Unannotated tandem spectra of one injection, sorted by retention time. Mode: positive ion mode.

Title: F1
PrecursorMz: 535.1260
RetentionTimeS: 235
Mz: [337.191, 349.072, 379.085, 388.244, 391.082, 397.083, 409.093, 415.081, 415.103, 427.107, 429.690, 433.092, 435.127, 445.091, 451.105, 463.089, 463.108, 464.125, 481.118, 491.113, 499.116, 499.137]
intensity: [141, 164, 539, 166, 245, 180, 1000, 159, 145, 269, 157, 260, 166, 157, 260, 133, 300, 141, 586, 136, 243, 195]

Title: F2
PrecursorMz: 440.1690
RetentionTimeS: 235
Mz: [86.099, 104.108, 112.087, 129.108, 129.115, 132.088, 147.051, 149.033, 184.076, 214.139, 222.118, 257.153, 264.056, 275.148, 275.159, 277.131, 278.142, 282.182, 291.151, 310.074, 397.155, 440.164]
intensity: [182, 312, 198, 251, 1000, 288, 158, 148, 502, 148, 164, 161, 203, 705, 499, 172, 148, 177, 227, 631, 166, 295]

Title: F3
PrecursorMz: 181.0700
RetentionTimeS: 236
Mz: [115.054, 141.073, 152.064, 165.071, 166.076, 178.076]
intensity: [71, 139, 71, 1000, 307, 82]

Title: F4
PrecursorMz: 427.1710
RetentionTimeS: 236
Mz: [98.065, 112.114, 115.090, 116.097, 119.051, 127.082, 149.062, 157.107, 157.117, 211.080, 243.101, 271.100, 272.103, 297.075, 318.235, 350.137, 410.212]
intensity: [54, 102, 99, 59, 41, 49, 47, 175, 100, 55, 102, 1000, 123, 67, 53, 40, 49]

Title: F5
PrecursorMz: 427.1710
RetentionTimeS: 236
Mz: [98.060, 114.103, 115.090, 157.110, 211.076, 243.105, 269.081, 271.098, 272.100, 272.109, 297.076]
intensity: [64, 55, 44, 274, 78, 92, 87, 1000, 107, 50, 54]

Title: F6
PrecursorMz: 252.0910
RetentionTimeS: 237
Mz: [70.065, 84.046, 125.033, 126.060, 143.069, 144.072, 151.091, 151.996, 152.091, 162.126, 165.148, 177.057, 189.099, 192.176, 206.143, 206.159, 206.168, 207.075, 211.142, 213.173, 234.207, 235.150]
intensity: [430, 409, 656, 505, 602, 591, 452, 441, 1000, 398, 860, 602, 484, 473, 914, 538, 700, 527, 419, 742, 527, 473]

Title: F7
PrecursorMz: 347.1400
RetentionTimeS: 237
Mz: [120.049, 125.063, 131.063, 133.049, 140.070, 148.070, 155.115, 203.152, 222.151, 225.110, 248.139, 249.126, 257.169, 265.065, 265.119, 265.142, 266.154, 267.084, 289.127, 289.164, 289.177, 330.207]
intensity: [101, 83, 91, 94, 210, 85, 109, 103, 440, 91, 127, 96, 94, 132, 384, 101, 129, 100, 120, 1000, 270, 87]

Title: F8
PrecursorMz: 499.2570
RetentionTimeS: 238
Mz: [87.042, 89.058, 89.067, 99.043, 99.053, 109.062, 111.046, 133.086, 140.076, 155.078, 183.150, 239.049, 255.162, 298.108, 335.122, 369.146, 392.175, 393.195, 395.105, 417.211, 436.237, 499.263]
intensity: [572, 458, 299, 387, 272, 225, 233, 1000, 204, 238, 200, 168, 231, 193, 233, 225, 186, 197, 172, 168, 186, 559]

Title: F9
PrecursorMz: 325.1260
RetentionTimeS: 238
Mz: [112.112, 115.082, 124.108, 149.026, 170.064, 171.060, 197.072, 197.082, 199.110, 200.065, 200.074, 225.069, 226.047, 226.060, 226.074, 243.077, 243.116, 244.058, 244.069, 244.088, 268.192, 307.205]
intensity: [103, 66, 54, 95, 57, 79, 53, 58, 65, 137, 315, 408, 153, 108, 116, 1000, 147, 319, 159, 93, 53, 70]

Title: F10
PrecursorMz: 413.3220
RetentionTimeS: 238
Mz: [100.113, 112.118, 114.093, 114.102, 117.150, 138.121, 211.078, 213.199, 230.223, 231.220, 242.008, 265.229, 266.228, 283.234, 307.153, 327.212, 369.192, 378.315, 379.164, 396.313, 396.332, 397.322]
intensity: [871, 221, 657, 185, 233, 172, 156, 859, 392, 177, 190, 438, 205, 154, 159, 320, 164, 1000, 166, 237, 611, 276]

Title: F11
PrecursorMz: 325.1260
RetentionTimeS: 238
Mz: [81.071, 100.040, 103.038, 112.110, 132.054, 142.123, 170.062, 170.074, 196.095, 197.073, 198.062, 200.070, 207.101, 207.163, 225.068, 226.054, 226.098, 243.077, 243.104, 244.064, 244.086, 253.171]
intensity: [70, 147, 108, 168, 175, 67, 170, 121, 111, 82, 129, 76, 66, 72, 593, 339, 73, 1000, 249, 805, 191, 67]

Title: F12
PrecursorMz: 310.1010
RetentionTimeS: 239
Mz: [112.116, 121.030, 149.024, 184.079, 207.068, 210.056, 228.059, 228.070]
intensity: [56, 76, 1000, 96, 101, 117, 68, 100]

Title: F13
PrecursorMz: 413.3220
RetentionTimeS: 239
Mz: [100.112, 100.117, 114.096, 121.064, 128.063, 149.025, 157.061, 164.107, 166.125, 196.057, 196.166, 213.193, 230.219, 230.231, 265.227, 271.116, 355.744, 378.310, 395.352, 396.322, 397.326, 413.317]
intensity: [581, 339, 350, 164, 169, 212, 267, 390, 396, 184, 179, 339, 341, 234, 264, 151, 181, 604, 204, 1000, 149, 270]

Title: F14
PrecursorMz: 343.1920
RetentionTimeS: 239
Mz: [86.098, 100.038, 100.045, 112.111, 112.118, 119.045, 154.119, 168.100, 175.041, 182.120, 196.097, 196.105, 207.062, 214.113, 223.228, 225.125, 243.135, 261.096, 307.209, 308.224, 325.200, 325.214]
intensity: [274, 231, 286, 1000, 504, 169, 172, 253, 403, 528, 632, 225, 174, 201, 255, 426, 251, 170, 256, 258, 224, 976]

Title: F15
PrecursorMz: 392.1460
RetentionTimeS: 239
Mz: [81.071, 96.049, 108.042, 108.048, 108.082, 112.115, 126.055, 126.065, 127.037, 142.127, 144.064, 144.078, 149.022, 149.031, 150.026, 178.123, 190.117, 190.126, 208.135, 226.143, 244.156, 348.171]
intensity: [208, 304, 428, 628, 756, 166, 375, 145, 241, 164, 363, 120, 1000, 227, 113, 132, 139, 116, 307, 407, 804, 140]

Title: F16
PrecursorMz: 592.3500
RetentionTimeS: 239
Mz: [110.102, 219.094, 229.097, 322.673, 325.041, 337.121, 343.086, 372.036, 390.715, 420.209, 444.212, 476.244, 478.258, 492.268, 492.346, 531.294, 534.670, 548.373, 557.175, 559.720, 574.285, 575.179]
intensity: [472, 611, 792, 458, 736, 472, 528, 472, 458, 584, 458, 709, 1000, 514, 542, 611, 931, 472, 570, 458, 445, 486]

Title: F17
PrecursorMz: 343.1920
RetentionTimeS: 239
Mz: [86.098, 100.037, 100.043, 112.114, 113.080, 114.022, 121.069, 123.015, 175.041, 181.134, 182.118, 185.166, 186.121, 189.115, 196.092, 196.103, 207.070, 225.121, 261.094, 262.106, 296.215, 325.213]
intensity: [451, 94, 95, 1000, 115, 104, 209, 91, 204, 115, 158, 148, 114, 116, 238, 312, 115, 328, 96, 133, 116, 358]

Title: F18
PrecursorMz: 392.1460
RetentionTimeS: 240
Mz: [79.058, 85.030, 96.042, 108.046, 108.079, 108.087, 114.094, 126.056, 127.039, 144.067, 149.022, 149.029, 151.082, 154.130, 162.074, 178.119, 190.124, 208.131, 208.143, 226.145, 244.158, 374.154]
intensity: [99, 138, 119, 982, 273, 356, 127, 223, 113, 424, 1000, 817, 122, 102, 107, 228, 366, 233, 148, 469, 819, 98]

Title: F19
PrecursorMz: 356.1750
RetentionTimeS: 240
Mz: [104.108, 107.090, 112.117, 114.093, 123.078, 125.029, 147.088, 172.135, 183.083, 207.078, 211.095, 234.133, 240.070, 245.037, 274.070, 274.084, 274.109, 281.172, 281.182, 299.183, 312.158, 338.190]
intensity: [201, 353, 314, 211, 294, 220, 220, 211, 426, 362, 201, 201, 225, 426, 225, 203, 441, 689, 1000, 314, 245, 201]

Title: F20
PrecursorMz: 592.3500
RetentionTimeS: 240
Mz: [121.071, 128.069, 207.074, 214.084, 217.100, 286.145, 293.170, 330.166, 331.040, 369.265, 415.168, 418.136, 446.248, 480.705, 490.116, 492.357, 508.205, 511.126, 517.080, 528.199, 574.241, 575.209]
intensity: [645, 318, 771, 308, 299, 318, 761, 318, 472, 308, 357, 337, 395, 308, 347, 1000, 405, 308, 414, 405, 424, 636]

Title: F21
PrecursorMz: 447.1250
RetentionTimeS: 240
Mz: [99.009, 105.079, 119.058, 149.028, 157.045, 157.053, 179.033, 179.041, 184.082, 187.101, 195.079, 198.121, 215.053, 215.063, 215.095, 255.087, 273.094, 273.104, 343.099, 360.139, 429.173, 429.212]
intensity: [195, 115, 99, 79, 142, 362, 1000, 258, 97, 83, 112, 103, 663, 312, 83, 361, 148, 110, 391, 147, 95, 94]

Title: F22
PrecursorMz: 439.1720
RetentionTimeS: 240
Mz: [100.118, 114.094, 114.103, 147.049, 149.025, 207.067, 235.077, 263.074, 265.084, 265.097, 265.106, 291.070, 305.074, 309.078, 310.079, 322.129, 323.146, 357.143, 358.128, 395.199, 395.213, 439.176]
intensity: [223, 331, 296, 238, 400, 238, 247, 652, 1000, 425, 362, 869, 340, 402, 241, 264, 229, 303, 229, 228, 431, 628]

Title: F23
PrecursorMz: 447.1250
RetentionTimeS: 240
Mz: [137.090, 149.032, 157.048, 157.055, 179.033, 196.107, 215.053, 255.085, 265.117, 271.112, 273.094, 299.082, 324.156, 326.116, 343.103, 344.106]
intensity: [44, 40, 365, 210, 1000, 44, 787, 288, 63, 43, 253, 55, 41, 46, 715, 90]

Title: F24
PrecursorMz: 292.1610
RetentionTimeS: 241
Mz: [70.068, 98.098, 112.088, 128.061, 129.073, 130.077, 138.124, 146.097, 147.098, 157.067, 157.106, 158.069, 174.065, 177.101, 180.105, 192.104, 193.099, 210.157, 236.090, 247.180, 261.110, 274.179]
intensity: [147, 125, 184, 121, 1000, 121, 123, 797, 219, 188, 138, 144, 207, 144, 125, 213, 466, 220, 167, 144, 125, 142]

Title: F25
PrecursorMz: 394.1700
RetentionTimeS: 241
Mz: [86.097, 118.088, 141.105, 142.087, 149.024, 154.059, 156.103, 156.110, 166.088, 201.123, 201.134, 202.129, 207.067, 217.115, 241.023, 248.090, 267.180, 313.095, 318.179, 349.153, 349.207, 377.186]
intensity: [189, 78, 135, 83, 89, 81, 135, 208, 106, 1000, 487, 200, 154, 93, 69, 76, 69, 118, 81, 113, 74, 88]

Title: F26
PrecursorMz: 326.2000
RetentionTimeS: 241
Mz: [83.089, 104.081, 112.108, 112.113, 119.090, 121.072, 131.060, 148.110, 157.084, 197.137, 198.056, 200.074, 212.142, 222.028, 226.054, 226.159, 238.099, 244.062, 244.091, 245.065, 290.207, 291.057]
intensity: [94, 74, 71, 240, 80, 73, 85, 70, 82, 83, 71, 71, 103, 91, 765, 83, 102, 1000, 152, 188, 83, 77]

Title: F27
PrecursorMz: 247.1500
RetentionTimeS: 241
Mz: [144.094, 165.103, 166.085, 166.095, 166.107]
intensity: [40, 1000, 131, 67, 96]

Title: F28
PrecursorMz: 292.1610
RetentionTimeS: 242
Mz: [83.089, 95.030, 107.061, 110.065, 115.062, 119.073, 129.069, 129.078, 146.097, 148.047, 157.063, 157.075, 165.093, 165.106, 175.080, 177.106, 178.012, 205.112, 210.094, 220.158, 222.039, 235.094]
intensity: [272, 100, 89, 94, 162, 85, 836, 120, 1000, 165, 297, 142, 98, 157, 87, 187, 98, 98, 104, 91, 119, 106]

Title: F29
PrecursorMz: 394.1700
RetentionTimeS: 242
Mz: [86.097, 100.075, 112.114, 120.083, 121.070, 128.076, 131.052, 141.106, 149.025, 201.125, 202.060, 211.085, 246.170, 267.168, 291.143, 292.132, 293.185, 349.151, 349.166, 350.229, 377.200, 394.172]
intensity: [223, 80, 154, 336, 101, 129, 122, 90, 225, 1000, 87, 82, 88, 93, 77, 114, 93, 116, 87, 93, 101, 124]

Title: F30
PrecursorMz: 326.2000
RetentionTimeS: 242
Mz: [80.048, 112.112, 114.092, 114.972, 126.126, 154.071, 167.109, 184.073, 198.052, 216.116, 222.123, 226.052, 226.098, 227.053, 227.105, 244.063, 244.158, 245.063, 245.078, 245.100, 290.225, 308.226]
intensity: [72, 129, 103, 77, 75, 57, 88, 85, 61, 56, 61, 1000, 116, 71, 58, 780, 63, 139, 102, 90, 66, 60]

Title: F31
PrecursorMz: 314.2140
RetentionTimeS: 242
Mz: [114.092, 114.101, 114.131, 131.119, 137.066, 138.127, 145.037, 154.124, 156.000, 164.082, 166.120, 179.006, 201.197, 202.208, 215.050, 215.060, 227.046, 229.054, 232.102, 233.097, 243.125, 251.035]
intensity: [1000, 158, 142, 191, 99, 124, 112, 88, 161, 85, 162, 97, 150, 94, 112, 119, 84, 85, 87, 139, 114, 94]

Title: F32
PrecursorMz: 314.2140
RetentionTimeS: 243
Mz: [83.088, 114.092, 115.053, 115.096, 131.116, 133.096, 133.115, 138.129, 139.117, 161.098, 162.090, 163.085, 166.126, 180.146, 184.136, 187.088, 200.114, 215.059, 232.111, 271.117, 286.153, 298.125]
intensity: [49, 1000, 43, 83, 126, 45, 44, 59, 40, 46, 49, 49, 116, 55, 66, 42, 49, 78, 70, 53, 49, 42]

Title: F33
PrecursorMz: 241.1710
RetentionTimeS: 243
Mz: [83.067, 97.042, 97.066, 98.064, 111.081, 111.089, 114.105, 122.062, 124.048, 133.101, 142.064, 142.909, 147.012, 159.026, 162.053, 181.168, 182.157, 182.165, 195.063, 200.074, 211.064, 212.117]
intensity: [92, 118, 72, 88, 1000, 190, 693, 146, 106, 80, 90, 104, 92, 91, 80, 122, 505, 188, 130, 82, 140, 86]

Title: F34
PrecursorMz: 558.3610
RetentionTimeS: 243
Mz: [100.113, 100.122, 101.116, 131.131, 133.085, 133.100, 177.824, 265.115, 305.117, 323.182, 332.115, 362.172, 370.155, 374.071, 412.175, 426.219, 441.237, 482.578, 497.214, 500.254, 540.209, 540.259]
intensity: [1000, 142, 120, 210, 82, 88, 103, 99, 97, 156, 126, 84, 97, 89, 95, 139, 88, 270, 84, 82, 84, 112]

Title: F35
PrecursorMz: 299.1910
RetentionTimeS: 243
Mz: [70.073, 100.078, 106.044, 109.076, 112.074, 112.080, 114.090, 114.103, 134.125, 140.108, 148.122, 149.027, 158.117, 166.084, 178.128, 180.144, 182.160, 218.118, 221.193, 222.181, 222.192, 241.143]
intensity: [161, 135, 137, 140, 140, 176, 257, 278, 143, 316, 567, 389, 1000, 164, 237, 225, 155, 152, 146, 144, 211, 178]

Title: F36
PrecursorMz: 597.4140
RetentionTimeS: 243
Mz: [114.088, 187.119, 210.093, 241.158, 257.170, 323.231, 323.248, 340.264, 341.246, 341.272, 357.295, 448.204, 452.356, 453.338, 454.339, 467.324, 497.198, 499.705, 563.411, 580.421, 582.223, 591.681]
intensity: [284, 285, 226, 230, 212, 367, 209, 369, 357, 267, 267, 257, 208, 483, 230, 425, 285, 334, 325, 1000, 230, 416]

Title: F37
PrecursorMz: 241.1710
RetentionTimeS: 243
Mz: [72.083, 79.054, 94.035, 97.038, 111.081, 111.088, 112.092, 114.104, 118.063, 128.109, 139.056, 147.005, 163.072, 181.099, 181.168, 182.154, 183.169, 185.091, 195.080, 211.074, 214.062, 224.179]
intensity: [150, 131, 180, 299, 1000, 314, 163, 316, 120, 158, 147, 131, 95, 172, 210, 352, 199, 172, 142, 196, 155, 106]

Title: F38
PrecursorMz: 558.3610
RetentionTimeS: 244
Mz: [100.111, 100.117, 121.085, 133.094, 141.108, 157.065, 240.141, 242.102, 244.158, 265.114, 271.132, 295.003, 296.118, 299.122, 340.161, 368.090, 389.150, 399.274, 408.248, 513.157, 529.694, 541.285]
intensity: [1000, 918, 110, 261, 121, 228, 138, 150, 188, 127, 172, 124, 222, 141, 186, 115, 132, 115, 166, 155, 132, 157]

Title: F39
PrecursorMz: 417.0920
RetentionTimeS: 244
Mz: [110.064, 114.099, 123.058, 127.043, 149.025, 175.117, 178.124, 179.033, 188.076, 204.117, 207.062, 255.144, 257.049, 257.085, 271.213, 273.106, 336.115, 345.261, 360.093, 374.184, 399.269, 400.235]
intensity: [570, 613, 602, 452, 688, 419, 473, 634, 570, 602, 505, 537, 462, 505, 473, 1000, 537, 441, 430, 505, 903, 935]

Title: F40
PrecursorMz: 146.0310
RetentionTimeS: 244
Mz: [79.061, 91.055, 92.058, 101.041, 105.075, 117.056, 117.062, 118.065, 119.098, 131.081]
intensity: [45, 1000, 77, 48, 69, 349, 187, 356, 52, 48]

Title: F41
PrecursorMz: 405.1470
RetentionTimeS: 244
Mz: [149.024, 195.061, 196.180, 207.066, 231.149, 239.139, 241.121, 256.126, 257.106, 270.098, 276.722, 288.060, 293.110, 299.124, 299.147, 306.133, 324.125, 324.146, 329.106, 347.173, 363.155, 392.175]
intensity: [551, 186, 239, 470, 207, 611, 207, 281, 200, 260, 197, 309, 239, 362, 383, 211, 193, 199, 197, 1000, 211, 211]

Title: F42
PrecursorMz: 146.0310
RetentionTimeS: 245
Mz: [89.047, 90.049, 91.055, 92.058, 117.058, 118.065]
intensity: [48, 54, 1000, 43, 358, 408]

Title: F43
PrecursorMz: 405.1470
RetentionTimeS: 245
Mz: [114.092, 149.026, 165.102, 207.070, 213.163, 220.187, 222.978, 234.164, 239.137, 244.071, 265.125, 299.152, 305.070, 306.145, 323.169, 324.135, 324.150, 343.143, 347.170, 361.150, 364.147, 388.092]
intensity: [332, 1000, 318, 175, 171, 157, 186, 214, 186, 164, 187, 279, 175, 311, 341, 293, 261, 236, 743, 218, 161, 214]

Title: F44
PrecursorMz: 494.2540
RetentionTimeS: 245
Mz: [108.081, 112.121, 169.108, 177.148, 190.117, 190.126, 205.111, 207.111, 243.132, 264.153, 296.184, 308.184, 310.144, 344.080, 377.102, 377.209, 380.260, 396.175, 419.195, 441.206, 452.260, 477.232]
intensity: [1000, 230, 261, 303, 291, 236, 236, 442, 279, 248, 303, 261, 255, 236, 303, 521, 994, 236, 242, 267, 430, 667]

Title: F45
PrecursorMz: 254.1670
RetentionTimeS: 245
Mz: [69.073, 70.066, 106.071, 107.088, 112.085, 112.092, 127.053, 128.063, 138.093, 149.023, 153.071, 154.083, 161.108, 161.118, 162.089, 162.096, 172.073, 172.083, 173.080, 196.178, 197.125, 209.088]
intensity: [188, 1000, 134, 139, 171, 127, 134, 255, 173, 416, 693, 168, 277, 139, 385, 301, 320, 339, 139, 173, 177, 119]

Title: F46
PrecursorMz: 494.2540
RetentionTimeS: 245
Mz: [108.083, 112.115, 150.097, 190.057, 190.123, 190.130, 207.066, 210.103, 281.125, 309.115, 321.163, 375.179, 380.261, 381.125, 395.101, 396.270, 407.257, 413.150, 441.226, 459.231, 477.168, 477.230]
intensity: [1000, 411, 331, 371, 398, 946, 828, 344, 298, 417, 298, 537, 378, 331, 298, 331, 437, 510, 331, 318, 431, 318]

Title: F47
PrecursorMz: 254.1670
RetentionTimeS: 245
Mz: [70.064, 82.069, 110.095, 112.086, 121.091, 128.064, 129.069, 134.099, 149.029, 152.066, 153.071, 156.069, 156.081, 161.111, 162.092, 162.101, 172.072, 172.082, 172.096, 179.121, 193.110, 196.179]
intensity: [228, 155, 149, 285, 199, 150, 191, 136, 155, 131, 149, 215, 408, 516, 676, 461, 203, 1000, 138, 328, 144, 548]

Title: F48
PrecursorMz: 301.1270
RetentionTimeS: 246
Mz: [72.046, 100.113, 147.046, 149.066, 154.116, 154.125, 158.035, 158.064, 160.033, 160.042, 161.044, 166.126, 174.058, 174.068, 175.057, 185.067, 201.069, 202.053, 213.064, 219.076, 219.124, 242.057]
intensity: [347, 90, 156, 79, 83, 279, 67, 75, 63, 227, 93, 118, 638, 167, 65, 98, 138, 1000, 69, 63, 68, 78]

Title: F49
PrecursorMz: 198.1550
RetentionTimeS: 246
Mz: [56.051, 79.053, 81.070, 82.071, 82.979, 91.054, 96.090, 98.091, 101.023, 116.109, 117.094, 117.113, 126.094, 127.061, 128.050, 128.062, 129.057, 129.075, 132.042, 141.060, 153.073, 182.094]
intensity: [86, 119, 1000, 84, 58, 95, 88, 80, 71, 455, 60, 82, 75, 93, 101, 261, 60, 62, 69, 61, 78, 134]

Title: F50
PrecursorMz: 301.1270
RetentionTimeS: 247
Mz: [72.044, 88.041, 99.088, 100.111, 133.036, 138.128, 147.045, 154.005, 154.131, 155.132, 158.063, 160.042, 164.003, 174.056, 175.060, 181.067, 181.105, 201.067, 202.049, 202.057, 210.155, 287.291]
intensity: [171, 67, 63, 69, 80, 62, 200, 80, 117, 127, 106, 357, 65, 1000, 108, 58, 128, 54, 506, 198, 88, 71]

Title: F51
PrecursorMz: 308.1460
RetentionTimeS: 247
Mz: [100.041, 110.071, 112.111, 112.118, 127.082, 149.024, 159.125, 165.020, 181.109, 193.014, 207.071, 232.113, 233.168, 290.214]
intensity: [53, 41, 342, 152, 51, 80, 90, 121, 49, 1000, 42, 46, 41, 162]

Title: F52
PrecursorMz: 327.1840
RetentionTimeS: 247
Mz: [86.097, 100.040, 108.046, 112.114, 134.057, 138.053, 155.070, 157.003, 172.120, 182.048, 186.107, 210.037, 210.047, 227.117, 228.057, 229.121, 244.057, 246.112, 268.172, 268.183, 305.689, 310.220]
intensity: [98, 69, 78, 104, 69, 85, 110, 90, 72, 103, 1000, 305, 80, 108, 95, 109, 116, 100, 169, 422, 74, 75]

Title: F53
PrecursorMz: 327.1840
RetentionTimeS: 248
Mz: [86.096, 90.051, 121.071, 130.133, 139.058, 153.100, 155.056, 186.018, 186.102, 192.095, 200.082, 201.091, 202.113, 210.037, 210.049, 227.123, 228.100, 245.101, 246.086, 246.116, 268.184, 283.075]
intensity: [194, 155, 198, 145, 186, 163, 148, 137, 1000, 127, 127, 127, 130, 290, 131, 242, 148, 251, 434, 280, 767, 148]

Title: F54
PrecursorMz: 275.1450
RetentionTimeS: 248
Mz: [89.045, 109.074, 132.085, 134.088, 134.096, 148.108, 149.108, 150.109, 151.077, 175.088, 176.109, 193.095, 193.107, 194.120, 217.069, 231.187, 232.143, 232.197, 239.152, 240.140, 257.163, 258.175]
intensity: [51, 51, 92, 69, 56, 68, 536, 76, 58, 183, 241, 122, 56, 598, 70, 1000, 74, 75, 69, 61, 377, 74]

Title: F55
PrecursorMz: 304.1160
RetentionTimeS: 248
Mz: [105.075, 111.058, 117.017, 121.063, 121.072, 133.089, 147.104, 157.102, 157.110, 159.106, 162.054, 162.085, 163.132, 164.110, 164.122, 242.160, 246.104, 246.118, 247.112, 261.111, 289.124, 290.119]
intensity: [62, 52, 52, 149, 173, 85, 52, 76, 138, 77, 51, 58, 53, 156, 45, 46, 59, 52, 51, 85, 1000, 117]

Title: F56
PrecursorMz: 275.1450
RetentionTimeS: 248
Mz: [117.071, 134.071, 149.109, 150.112, 155.039, 158.061, 175.089, 176.072, 176.105, 176.112, 184.118, 193.100, 193.111, 193.135, 194.118, 199.043, 231.186, 231.197, 232.192, 239.167, 257.157, 257.173]
intensity: [101, 84, 796, 118, 79, 80, 119, 117, 105, 323, 85, 428, 96, 112, 1000, 117, 489, 194, 77, 110, 145, 424]

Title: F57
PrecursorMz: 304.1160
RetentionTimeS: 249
Mz: [82.068, 83.084, 107.070, 121.065, 121.075, 129.075, 130.130, 145.104, 149.022, 157.103, 164.108, 173.057, 174.056, 189.145, 205.072, 222.119, 223.114, 243.147, 244.092, 247.124, 288.114, 289.123]
intensity: [99, 95, 176, 411, 220, 114, 110, 95, 91, 265, 417, 131, 91, 122, 122, 93, 110, 147, 157, 106, 114, 1000]

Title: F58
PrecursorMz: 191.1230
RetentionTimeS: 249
Mz: [82.067, 83.090, 91.056, 92.052, 93.072, 103.051, 108.086, 109.081, 110.075, 110.095, 110.103, 117.065, 117.073, 121.026, 131.050, 132.052, 135.015, 146.026, 149.087, 150.091, 151.052, 155.059]
intensity: [1000, 79, 118, 67, 78, 68, 76, 260, 106, 221, 86, 83, 87, 77, 274, 72, 70, 144, 106, 71, 208, 112]

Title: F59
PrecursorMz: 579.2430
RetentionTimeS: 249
Mz: [114.091, 147.053, 207.062, 211.127, 223.106, 240.141, 265.085, 270.044, 281.069, 349.135, 364.085, 382.102, 397.182, 418.125, 421.322, 429.169, 479.329, 518.219, 521.257, 544.254, 562.245, 562.312]
intensity: [641, 781, 641, 719, 703, 563, 594, 985, 594, 688, 750, 688, 703, 563, 625, 1000, 844, 563, 938, 735, 656, 797]

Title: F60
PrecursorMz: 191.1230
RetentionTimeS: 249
Mz: [66.024, 79.052, 82.066, 82.072, 91.056, 93.067, 97.976, 103.053, 103.064, 109.073, 109.080, 110.095, 117.062, 117.080, 131.050, 131.082, 132.057, 134.064, 135.081, 146.031, 150.093, 151.054]
intensity: [81, 79, 1000, 301, 89, 69, 60, 115, 96, 90, 403, 88, 63, 68, 262, 58, 80, 112, 59, 80, 82, 75]

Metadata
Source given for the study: cover crops
Preparation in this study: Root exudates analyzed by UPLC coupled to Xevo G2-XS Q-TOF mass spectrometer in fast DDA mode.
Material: root exudate
Project: CoverCrop RootExudates LCMS/MS DDA
MassIVE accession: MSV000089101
